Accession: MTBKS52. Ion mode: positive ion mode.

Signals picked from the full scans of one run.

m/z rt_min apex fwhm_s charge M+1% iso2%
114.077 2.97 1.6e1 5 - - -
128.956 2.98 4.7e1 21 - - -
205.058 2.98 9.1e0 4 - - -
102.097 2.99 7.1e0 6 - - -
125.960 2.99 3.0e0 4 - - -
375.171 2.99 1.1e1 3 - - -
110.025 3.00 7.1e0 5 - - -
130.972 3.02 5.4e1 21 - - -
418.203 3.02 7.1e0 6 - - -
361.188 3.02 4.1e0 4 - - -
158.968 3.03 8.1e1 21 - - -
129.039 3.03 7.1e0 4 - - -
136.068 3.04 1.3e1 4 - - -
561.269 3.04 6.1e0 3 - - -
451.123 3.04 5.1e0 5 - - -
490.253 3.04 4.1e0 6 - - -
159.967 3.06 1.1e1 8 - - -
166.082 3.07 1.0e1 4 - - -
231.173 3.08 1.1e2 3 - - -
470.176 3.08 1.0e1 4 - - -
229.160 3.09 1.2e2 4 - - -
439.236 3.10 7.1e0 6 - - -
120.071 3.10 5.1e0 3 - - -
130.969 3.10 4.2e1 6 - - -
115.976 3.10 1.1e1 4 - - -
116.073 3.11 2.3e1 9 - - -
141.966 3.12 4.2e1 11 - - -
394.169 3.12 2.3e1 4 - - -
119.067 3.12 4.1e0 4 - - -
128.956 3.13 3.9e1 9 - - -
117.940 3.14 6.6e0 5 - - -
441.098 3.15 1.9e1 6 - - -
158.969 3.17 8.3e1 6 - - -
209.097 3.17 2.4e1 4 - - -
190.093 3.19 2.9e1 3 - - -
420.145 3.21 6.4e1 3 - - -
595.181 3.21 9.1e0 3 - - -
625.270 3.22 1.6e1 5 - - -
114.972 3.22 1.1e1 4 - - -
114.094 3.23 7.1e0 4 - - -
530.302 3.24 1.0e1 5 - - -
112.968 3.25 1.1e1 8 - - -
100.521 3.25 5.1e0 4 - - -
186.961 3.26 2.4e1 9 - - -
158.968 3.27 7.5e1 5 - - -
743.213 3.27 4.6e1 4 - - -
449.223 3.27 8.1e0 4 - - -
359.237 3.28 1.2e2 3 - - -
641.136 3.28 2.1e1 4 - - -
112.018 3.28 1.3e1 5 - - -
111.019 3.29 1.8e1 3 - - -
100.514 3.29 9.1e0 7 - - -
362.191 3.30 1.5e1 4 - - -
114.978 3.31 1.2e1 3 - - -
417.240 3.31 1.1e1 7 - - -
171.072 3.32 6.1e1 2 - - -
110.014 3.35 1.2e1 6 - - -
321.115 3.37 2.6e1 5 - - -
551.932 3.38 5.2e1 4 - - -
115.966 3.38 1.3e1 5 - - -
445.214 3.38 6.1e0 4 - - -
190.058 3.39 4.7e1 4 - - -
600.160 3.39 3.5e1 5 - - -
599.169 3.40 1.2e2 4 - - -
117.933 3.41 7.1e0 3 - - -
158.967 3.43 8.6e1 10 - - -
166.097 3.44 6.1e0 5 - - -
141.962 3.45 4.1e1 13 - - -
116.069 3.46 1.2e1 3 - - -
490.286 3.46 8.2e0 4 - - -
374.235 3.49 4.9e1 3 - - -
111.023 3.49 3.0e1 13 - - -
114.076 3.49 1.2e1 7 - - -
128.958 3.53 4.6e1 11 - - -
179.070 3.53 1.3e1 6 - - -
279.144 3.54 1.2e2 3 - - -
743.223 3.55 1.0e2 3 - - -
127.078 3.55 6.7e1 2 - - -
378.226 3.55 6.1e0 5 - - -
437.181 3.56 4.2e1 6 - - -
441.142 3.56 1.5e1 5 - - -
129.038 3.57 7.2e0 4 - - -
141.966 3.59 3.7e1 6 - - -
597.164 3.59 7.3e1 5 - - -
585.762 3.59 3.0e1 4 - - -
924.667 3.59 2.4e1 4 - - -
603.141 3.60 1.1e2 4 - - -
1164.349 3.60 6.2e1 3 - - -
608.613 3.61 6.4e1 3 - - -
427.164 3.61 5.1e1 2 - - -
584.400 3.61 4.1e1 3 - - -
619.120 3.61 3.1e1 4 - - -
488.269 3.61 7.1e0 4 - - -
114.074 3.63 1.0e1 4 - - -
596.129 3.63 7.1e0 3 - - -
468.120 3.65 4.8e1 5 - - -
116.080 3.67 8.8e0 4 - - -
263.150 3.69 4.8e1 3 - - -
950.257 3.69 6.1e0 4 - - -
114.078 3.70 1.2e1 3 - - -
580.161 3.71 1.8e1 4 - - -
416.244 3.71 5.1e0 4 - - -
158.968 3.72 9.0e1 16 - - -
744.222 3.72 4.5e1 6 - - -
666.990 3.72 1.0e1 5 - - -
186.959 3.73 2.6e1 4 - - -
120.079 3.73 7.3e0 3 - - -
727.205 3.74 6.1e1 3 - - -
113.969 3.75 4.7e1 12 - - -
177.068 3.75 1.7e1 3 - - -
128.954 3.75 4.2e1 4 - - -
743.221 3.77 1.1e2 6 - - -
263.144 3.77 1.5e1 6 - - -
434.123 3.77 6.1e0 5 - - -
114.073 3.78 1.1e1 6 - - -
1217.264 3.79 4.2e1 4 - - -
603.143 3.80 1.2e2 4 - - -
1214.235 3.80 1.2e2 6 - - -
597.154 3.81 9.8e1 7 - - -
1795.267 3.81 5.4e1 3 - - -
925.126 3.81 1.7e1 4 - - -
407.182 3.82 6.0e1 7 - - -
473.257 3.82 4.4e1 4 - - -
143.962 3.82 7.1e0 5 - - -
632.078 3.82 6.1e0 2 - - -
128.957 3.84 3.0e1 8 - - -
619.090 3.84 3.0e1 5 - - -
634.074 3.86 9.7e1 6 - - -
614.144 3.86 7.1e1 4 - - -
1773.303 3.86 3.3e1 3 - - -
629.134 3.86 2.9e1 4 - - -
154.998 3.86 1.0e1 4 - - -
593.125 3.88 2.3e1 5 - - -
458.233 3.91 8.0e1 3 - - -
667.086 3.91 5.3e1 5 - - -
447.099 3.92 8.1e1 5 - - -
448.110 3.92 4.5e1 4 - - -
1244.274 3.92 3.7e1 4 - - -
627.164 3.93 9.0e1 5 - - -
1277.256 3.93 5.9e1 3 - - -
649.129 3.93 3.5e1 5 - - -
1279.252 3.93 2.2e1 3 - - -
666.097 3.94 5.5e1 5 - - -
141.964 3.96 3.3e1 5 - - -
186.980 3.97 1.8e1 4 - - -
130.972 3.97 4.7e1 9 - - -
111.983 3.98 1.5e1 5 - - -
409.197 4.01 2.7e1 5 - - -
263.145 4.01 2.7e1 5 - - -
579.136 4.01 1.4e1 4 - - -
158.968 4.02 8.2e1 9 - - -
757.202 4.03 1.1e1 3 - - -
114.973 4.03 8.1e0 3 - - -
452.240 4.04 6.7e1 4 - - -
667.161 4.06 2.9e1 7 - - -
186.966 4.06 2.8e1 4 - - -
568.320 4.07 2.6e1 4 - - -
155.010 4.07 6.1e0 5 - - -
141.963 4.08 3.8e1 3 - - -
111.018 4.08 2.6e1 15 - - -
789.237 4.09 3.6e1 4 - - -
197.126 4.09 2.6e1 5 - - -
113.972 4.11 4.1e1 5 - - -
128.953 4.11 3.6e1 6 - - -
151.043 4.12 7.5e1 3 - - -
669.092 4.14 1.3e1 4 - - -
619.082 4.15 7.0e1 3 - - -
591.632 4.15 4.5e1 4 - - -
330.560 4.15 2.7e1 4 - - -
446.118 4.15 2.1e1 3 - - -
605.101 4.15 1.0e1 5 - - -
1695.419 4.16 1.2e2 3 - - -
1184.225 4.16 7.3e1 3 - - -
1746.279 4.16 5.4e1 4 - - -
112.022 4.16 1.1e1 3 - - -
664.088 4.17 6.1e1 6 - - -
708.039 4.18 1.4e1 4 - - -
1181.341 4.19 8.2e0 4 - - -
159.107 4.19 9.9e1 5 - - -
757.232 4.22 1.1e2 4 - - -
128.957 4.24 4.1e1 5 - - -
129.128 4.24 2.8e1 4 - - -
158.967 4.25 7.7e1 7 - - -
113.973 4.25 2.9e1 4 - - -
111.121 4.25 1.3e1 4 - - -
593.870 4.27 1.9e1 4 - - -
1213.319 4.28 4.5e1 3 - - -
1189.347 4.29 8.7e1 3 - - -
619.152 4.29 2.5e1 6 - - -
633.130 4.30 5.8e1 3 - - -
918.383 4.30 4.1e1 8 - - -
251.180 4.30 1.4e1 3 - - -
577.165 4.32 9.9e1 3 - - -
158.002 4.32 8.8e0 3 - - -
111.023 4.34 3.0e1 4 - - -
913.445 4.34 1.8e1 3 - - -
130.971 4.35 5.0e1 6 - - -
141.965 4.35 3.8e1 4 - - -
128.958 4.36 4.4e1 6 - - -
141.961 4.36 3.3e1 6 - - -
